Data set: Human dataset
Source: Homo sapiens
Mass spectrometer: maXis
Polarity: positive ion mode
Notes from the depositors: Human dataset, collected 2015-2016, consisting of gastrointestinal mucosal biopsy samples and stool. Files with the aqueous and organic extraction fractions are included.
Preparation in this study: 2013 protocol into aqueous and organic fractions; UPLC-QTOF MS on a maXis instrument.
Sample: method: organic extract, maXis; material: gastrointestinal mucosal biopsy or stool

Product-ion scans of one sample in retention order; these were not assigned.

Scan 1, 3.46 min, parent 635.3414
102.060[7163],124.072[3105],133.078[10000],144.067[5640],146.085[3035],152.047[2488],166.078[6177],174.062[2338],177.100[7524],188.089[2104],196.070[2279],204.062[3267],207.038[2058],210.106[3245],221.124[3022],226.166[3557],232.114[2279],233.052[3801],251.060[2605],262.107[2744],277.077[3267],481.228[2209]

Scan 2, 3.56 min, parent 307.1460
95.081[1066],109.062[1492],123.041[1213],129.098[1213],131.050[1082],133.065[1426],133.099[1246],137.058[6016],137.093[1049],138.065[1591],147.040[1049],151.106[1705],152.042[1115],164.083[1820],164.114[1295],171.116[1509],179.105[10000],180.107[1213],193.081[3196],251.118[1853],272.891[1180],305.148[2673]

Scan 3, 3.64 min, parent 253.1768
107.047[699],111.075[671],111.118[613],113.992[632],115.959[804],121.101[718],133.971[948],139.007[671],141.073[680],152.948[680],154.152[565],163.061[651],164.080[603],167.106[1207],167.880[699],186.059[718],191.145[641],195.028[671],196.082[651],204.086[603],207.105[641],253.178[10000]

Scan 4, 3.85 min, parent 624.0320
477.988[524],540.004[1158],622.028[10000]

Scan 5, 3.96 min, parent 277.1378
105.066[475],110.075[446],113.095[585],117.073[490],133.067[497],137.057[453],149.022[1038],149.131[424],150.026[482],161.093[497],166.996[468],168.102[439],173.134[475],177.988[439],179.085[461],187.108[585],189.019[526],196.141[461],224.989[468],230.000[424],263.061[504],277.136[10000]

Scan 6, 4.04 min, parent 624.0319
477.989[501],540.005[1141],558.016[419],622.029[10000]

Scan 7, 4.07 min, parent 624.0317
477.988[453],540.005[1163],622.029[10000]

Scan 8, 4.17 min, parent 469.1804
131.072[1057],133.066[1151],134.068[1025],149.027[962],179.116[1278],181.077[1072],183.062[1072],184.072[1294],215.058[1199],224.964[1104],255.120[1010],280.829[1025],299.129[994],312.251[994],315.106[1136],319.117[1499],327.192[1025],329.992[1120],330.198[1215],343.086[1215],348.724[1025],469.183[10000]

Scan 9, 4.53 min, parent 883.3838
133.065[1052],263.129[594],301.133[710],370.152[728],389.102[594],402.655[566],405.416[665],406.818[648],441.139[863],448.820[629],453.188[10000],453.253[657],454.190[2482],455.190[584],469.787[792],480.066[566],542.166[584],567.144[693],594.943[665],626.974[566],689.297[584],789.387[566]

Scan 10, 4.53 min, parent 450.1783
133.067[10000],149.059[2113],167.960[2183],175.027[2218],195.062[2148],205.118[2465],209.109[2253],215.098[2642],233.158[2429],239.164[2183],243.056[2183],277.135[2148],293.134[3767],295.195[2218],303.033[2253],325.074[2571],350.910[2324],353.088[3628],355.145[2500],384.240[2289],387.946[2642],393.254[2394]

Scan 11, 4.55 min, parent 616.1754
142.951[897],164.990[786],232.994[823],269.099[860],277.104[848],285.942[872],322.103[811],335.023[983],337.162[798],346.004[798],361.292[750],371.026[750],372.666[934],427.239[786],433.048[774],446.184[848],479.757[848],533.848[922],555.160[922],557.160[3440],558.164[1499],616.178[10000]

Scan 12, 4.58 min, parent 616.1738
113.035[482],135.029[519],157.085[402],208.035[445],213.118[488],214.105[482],232.130[482],245.952[432],279.045[402],294.086[439],345.166[439],361.175[432],415.731[544],496.152[630],498.147[451],540.000[593],551.173[408],557.159[2891],558.161[1730],559.162[667],614.173[920],616.174[10000]

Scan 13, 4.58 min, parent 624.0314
477.987[459],540.005[1225],558.015[421],622.029[10000]

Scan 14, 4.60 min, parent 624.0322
477.988[531],540.005[1227],558.015[414],622.029[10000]

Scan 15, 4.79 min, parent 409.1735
106.074[598],117.952[434],118.047[434],119.084[434],136.077[583],167.106[590],167.124[476],194.072[455],205.822[448],211.096[455],215.093[484],229.124[434],233.161[498],243.937[462],261.140[448],261.995[441],277.822[455],278.973[519],297.234[484],349.209[469],353.125[455],409.173[10000]

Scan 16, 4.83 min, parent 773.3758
175.015[792],275.068[492],331.130[10000],332.133[1437],387.193[6025],388.195[1505]

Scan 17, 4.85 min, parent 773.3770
175.015[1837],231.077[1001],275.068[784],331.129[10000],332.135[2090],387.192[5264],388.193[2135],437.194[998],438.195[479]

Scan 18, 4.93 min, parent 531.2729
119.086[10000],120.089[774],133.065[1541],135.080[772],263.127[1044]

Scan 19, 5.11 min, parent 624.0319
477.988[482],540.005[1221],558.015[406],622.029[10000]

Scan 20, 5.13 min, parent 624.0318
477.988[464],540.005[1106],622.029[10000]

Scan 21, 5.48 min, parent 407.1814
96.091[1144],149.025[1127],152.034[1039],157.085[1127],192.957[1074],208.098[1197],240.101[1321],241.099[1197],267.107[1390],275.122[1390],280.033[1162],283.808[1390],295.185[1144],298.789[1091],301.064[1091],319.189[1779],320.219[1057],321.205[1180],345.240[1356],346.308[1250],359.127[1057],407.181[10000]

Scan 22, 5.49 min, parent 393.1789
113.062[508],136.066[492],141.068[517],143.935[508],188.983[549],211.996[533],219.208[533],225.074[525],232.979[500],255.130[646],265.087[557],266.941[573],269.973[500],276.099[573],287.096[508],300.151[508],319.195[517],322.803[533],327.185[525],338.210[605],377.266[573],393.177[10000]

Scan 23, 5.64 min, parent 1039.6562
104.106[1060],184.071[2159],520.333[10000],521.335[2510],522.337[453],1039.657[1103]

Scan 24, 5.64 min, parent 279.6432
98.986[1077],104.105[5293],112.990[4070],118.920[3799],124.999[2605],135.927[1289],136.929[4260],139.029[1029],150.036[976],154.941[2031],162.945[7251],166.060[1782],180.954[4451],184.071[10000],185.074[1167],192.954[1862],198.964[3130],199.974[838],210.965[1305],240.026[902],240.097[1098],244.018[960]

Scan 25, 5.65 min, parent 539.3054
104.106[4177],146.979[2115],184.070[813],240.095[406],337.199[592],337.268[1663],439.215[472],483.241[10000],484.243[1229],502.322[1120]

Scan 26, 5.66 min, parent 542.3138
104.106[2876],146.980[2170],184.071[776],337.268[1604],338.270[438],483.241[10000],484.245[2532],485.248[417],542.312[1492]

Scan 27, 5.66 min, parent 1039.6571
104.106[1881],184.071[2507],502.319[561],520.332[10000],521.335[2849],522.335[434],1039.656[918]

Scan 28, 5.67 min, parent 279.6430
104.105[5649],105.078[920],112.989[3438],118.918[3525],124.998[4407],126.002[950],135.920[2322],136.930[5562],149.022[1439],154.942[2008],162.945[3977],167.066[920],179.103[1185],180.955[1930],184.071[10000],185.077[1126],192.954[3066],198.967[1812],210.967[2351],216.975[960],244.024[1136],254.991[1381]

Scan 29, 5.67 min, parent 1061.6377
51.070[524],104.009[551],104.106[4919],105.109[585],184.071[1129],337.275[605],367.248[504],483.240[6235],484.245[612],502.308[981],520.330[2272],521.330[1190],522.340[565],524.176[491],539.292[706],540.305[518],542.311[10000],543.315[2883],544.319[1082],550.826[497],798.979[712],1061.631[1156]

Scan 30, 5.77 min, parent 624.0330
477.988[493],540.005[1232],558.016[436],622.029[10000]

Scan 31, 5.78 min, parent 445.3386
105.070[715],133.070[659],153.982[760],167.078[749],183.988[670],188.994[838],193.015[670],195.098[815],217.159[659],221.119[737],277.094[704],290.952[704],292.150[726],306.879[894],307.088[670],318.670[726],331.170[648],339.092[760],407.244[726],419.957[838],420.132[972],445.337[10000]

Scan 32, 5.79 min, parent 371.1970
175.015[10000],176.018[809],187.013[499],193.026[455],231.076[2448],241.060[414],259.072[2085],260.073[545],315.135[3943],316.138[853]

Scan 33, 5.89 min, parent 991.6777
104.109[3584],184.075[5254],185.077[411],478.330[2267],479.333[502],496.344[10000],497.074[568],497.345[8535],498.346[1337],510.355[403],599.439[450],991.675[3254]

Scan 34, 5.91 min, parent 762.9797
104.108[10000],105.112[787],184.073[1118],313.273[1207],459.247[2457],460.249[614],478.327[1986],479.332[452],485.775[740],486.274[797],486.782[447],496.337[787],497.345[442],510.355[514],515.312[3127],515.815[2520],516.315[915],518.321[2776],519.323[437],762.974[981]

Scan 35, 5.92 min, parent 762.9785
104.107[10000],105.108[738],146.982[497],184.073[1670],313.272[1133],449.189[497],459.245[5127],460.251[1564],478.327[1571],479.332[497],482.736[522],485.806[504],486.277[749],496.340[1461],515.314[2068],515.814[1674],516.315[500],518.320[3887],519.326[1560],534.281[643],555.181[511],762.985[672]

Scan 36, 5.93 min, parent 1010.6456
104.108[4790],184.073[486],459.248[4534],460.249[873],496.337[1105],515.314[427],518.321[10000],519.323[1832]

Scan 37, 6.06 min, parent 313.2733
134.033[691],140.863[682],179.110[1274],196.932[664],219.139[1032],230.123[646],234.085[826],235.165[781],236.181[656],254.141[1050],263.148[853],263.239[790],264.140[1014],265.126[1113],266.136[853],269.099[646],272.152[1553],273.145[2522],281.158[10000],284.170[664],287.022[691],307.894[673]

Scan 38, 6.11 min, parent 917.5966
155.010[552],198.054[442],216.063[636],266.283[1632],284.294[1193],308.293[674],339.288[10000],340.292[2203],419.254[894],420.285[612],438.297[6465],439.300[1613],462.296[2881],463.299[555],480.307[9858],481.311[2759],482.358[478]

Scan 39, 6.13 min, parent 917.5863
155.008[628],198.051[430],216.060[621],266.280[2024],284.288[1097],308.290[819],339.284[10000],340.286[2146],395.246[448],419.250[643],420.282[1029],438.291[5894],439.293[1527],440.294[420],462.290[2352],463.293[692],480.302[7690],481.304[1879]

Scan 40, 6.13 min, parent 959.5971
104.106[937],155.007[432],184.071[2778],339.284[6401],340.288[1531],419.246[496],438.292[632],462.290[1992],463.295[547],480.301[5679],481.305[2065],504.335[604],522.347[10000],523.351[2695],524.351[497]

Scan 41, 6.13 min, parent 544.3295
104.106[2126],146.981[1598],184.071[861],339.285[1824],340.288[406],485.257[10000],486.260[2432],487.260[464],544.330[1812]

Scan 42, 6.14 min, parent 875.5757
104.106[5151],105.129[941],166.104[1294],199.054[1425],222.081[837],266.282[5098],267.285[1635],284.289[3164],364.268[1098],420.285[3005],421.097[837],421.285[2065],438.292[10000],439.291[2393],485.259[1503],486.260[1555],515.801[850],519.237[863],522.347[3005],544.327[2759],545.330[1686],546.324[1307]

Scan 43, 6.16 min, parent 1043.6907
104.106[1053],184.071[2098],504.338[446],522.350[10000],523.352[2898],524.353[453],1043.691[1586]

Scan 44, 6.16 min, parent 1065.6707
104.106[3911],184.071[589],485.257[3574],486.260[860],522.347[986],544.329[10000],545.333[2329],546.336[530],1065.669[1692]

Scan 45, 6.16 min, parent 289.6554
102.092[1818],104.105[2922],124.998[3083],166.061[2289],170.910[1757],184.070[10000],185.009[1777],195.927[1747],196.928[3545],199.934[3213],201.931[1677],212.930[1827],214.938[6968],225.992[1989],237.989[4126],239.991[1908],240.097[4026],252.949[2571],256.000[4258],258.008[2800],259.005[1847],269.004[2169]

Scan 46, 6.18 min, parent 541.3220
104.106[3481],146.980[1587],184.071[477],339.285[1744],485.258[10000],486.261[905],504.338[771]

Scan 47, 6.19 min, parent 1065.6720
104.106[4165],485.258[3794],486.260[965],522.348[837],536.364[446],541.318[411],544.331[10000],545.334[2642],546.336[549],1065.671[1288]

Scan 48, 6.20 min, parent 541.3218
104.107[4536],146.980[2200],184.071[623],339.285[2335],485.257[10000],486.259[1138],504.335[863]

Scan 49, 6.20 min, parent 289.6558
102.089[3789],124.997[4451],131.001[2074],140.983[2600],159.022[1514],170.911[1693],184.070[10000],185.074[1581],188.924[1693],196.927[2959],199.932[1693],206.920[1514],209.927[1469],214.937[3330],236.999[1514],237.990[5068],240.094[2130],252.950[1929],256.006[3162],256.011[4788],258.106[1614],259.009[2231]

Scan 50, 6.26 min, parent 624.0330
477.988[532],540.005[1235],622.029[10000]

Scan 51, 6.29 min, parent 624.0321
477.988[574],540.005[1313],558.015[512],622.028[10000]

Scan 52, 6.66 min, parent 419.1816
131.084[828],136.930[735],149.018[1056],155.008[1170],156.963[673],174.988[766],181.096[693],190.143[807],200.099[870],203.125[704],219.134[693],224.981[652],225.999[891],227.064[632],277.995[756],285.119[818],289.076[766],293.132[1056],302.241[693],339.982[735],361.232[693],419.182[10000]

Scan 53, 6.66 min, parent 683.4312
135.096[157],136.117[148],146.984[162],181.031[164],184.071[401],186.084[164],199.125[159],202.115[173],222.967[166],250.965[148],291.226[232],292.238[189],335.274[155],374.853[157],387.320[164],417.248[159],419.187[146],483.133[148],517.081[159],598.326[150],612.333[173],683.432[10000]

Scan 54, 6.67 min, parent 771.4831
124.085[237],136.059[221],156.085[218],177.113[330],184.072[323],200.098[257],203.065[376],222.149[224],248.216[372],249.221[224],318.666[320],344.073[227],405.156[284],433.163[237],474.971[237],513.365[227],518.076[316],556.501[231],749.177[284],753.858[227],767.437[224],771.485[10000]

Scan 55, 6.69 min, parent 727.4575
101.070[132],131.069[120],177.108[128],184.073[107],230.112[135],284.998[140],305.898[121],311.111[107],332.898[135],360.016[113],417.289[107],435.196[116],463.256[109],466.179[109],471.124[114],488.975[107],537.736[107],556.965[123],619.105[106],641.338[182],707.475[107],727.458[10000]

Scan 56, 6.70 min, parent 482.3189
155.009[468],310.306[1625],311.309[488],341.301[10000],342.303[2087]

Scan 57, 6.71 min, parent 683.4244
134.097[90],165.085[90],166.093[98],184.069[246],186.080[105],226.180[147],248.207[105],307.283[91],328.056[100],335.127[121],375.207[96],387.320[204],388.323[136],404.346[175],406.349[135],409.373[90],421.379[192],422.376[98],439.386[148],479.835[128],557.281[126],683.425[10000]

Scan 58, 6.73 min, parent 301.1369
118.920[3757],129.078[767],136.064[800],136.929[10000],154.939[8169],158.190[800],161.965[745],172.948[3977],174.950[1610],189.944[1052],190.962[1139],192.954[4612],194.973[767],207.114[778],210.963[4502],214.956[1271],215.938[778],215.990[844],221.096[986],228.978[1610],283.166[723],299.345[1544]

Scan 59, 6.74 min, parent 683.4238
152.084[89],165.091[115],173.153[95],184.067[160],208.179[97],230.110[112],249.211[105],271.981[90],292.228[94],335.248[88],341.309[95],361.235[89],388.318[172],404.346[196],405.349[120],409.378[89],412.846[102],421.376[98],439.384[227],637.854[97],663.473[131],683.424[10000]

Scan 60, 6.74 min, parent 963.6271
142.022[677],155.008[677],198.049[870],216.057[1213],238.120[513],267.265[625],303.878[573],310.304[2173],330.194[565],340.774[551],341.299[9678],342.301[2351],421.268[1406],464.304[3154],482.316[10000],482.380[737],483.322[2314],506.364[543],524.360[886],538.240[528],540.226[856],683.223[543]
